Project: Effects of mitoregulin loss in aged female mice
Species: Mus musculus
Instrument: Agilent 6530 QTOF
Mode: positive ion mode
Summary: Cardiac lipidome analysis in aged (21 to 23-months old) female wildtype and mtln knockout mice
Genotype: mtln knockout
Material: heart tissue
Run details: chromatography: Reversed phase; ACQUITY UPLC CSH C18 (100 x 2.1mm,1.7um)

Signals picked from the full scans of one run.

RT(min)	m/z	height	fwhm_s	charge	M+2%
4.38	682.419	3.3e3	6	-	-
4.38	517.338	2.7e3	29	-	-
4.38	382.367	2.5e3	6	-	-
4.38	464.375	2.0e3	23	-	-
4.38	433.347	1.8e3	6	-	-
4.38	488.308	1.8e3	5	-	-
4.38	485.359	1.7e3	25	-	-
4.39	457.288	1.3e4	4	1	-
4.39	288.290	9.1e3	163	-	-
4.39	474.313	5.2e3	4	1	-
4.39	524.373	4.4e3	6	1	-
4.39	854.556	3.9e3	6	1	47
4.39	362.303	3.5e3	4	-	-
4.39	809.542	3.4e3	24	1	-
4.39	377.271	3.3e3	5	-	-
4.39	279.228	3.0e3	3	-	-
4.39	1008.146	2.8e3	92	1	-
4.39	496.342	2.8e3	9	-	-
4.39	546.364	2.3e3	11	-	-
4.39	768.517	1.8e3	7	-	-
4.39	752.458	1.7e3	11	-	-
4.40	140.067	1.3e4	4	-	-
4.40	172.882	4.9e3	4	-	-
4.40	804.838	3.7e3	7	3	-
4.40	274.273	3.6e3	4	-	-
4.40	453.169	3.4e3	6	-	-
4.40	604.131	3.4e3	7	2	-
4.40	604.388	3.4e3	9	-	-
4.40	575.375	3.1e3	26	1	-
4.40	861.555	2.5e3	26	1	-
4.40	613.386	2.5e3	4	2	-
4.40	301.208	2.4e3	4	-	-
4.40	790.558	1.9e3	4	1	-
4.40	1206.750	1.8e3	5	2	-
4.40	266.172	1.7e3	6	-	-
4.42	437.194	1.6e4	14	1	-
4.42	422.324	4.4e3	5	-	-
4.42	466.457	2.8e3	4	1	-
4.42	603.882	2.7e3	8	-	-
4.42	420.340	2.3e3	5	-	-
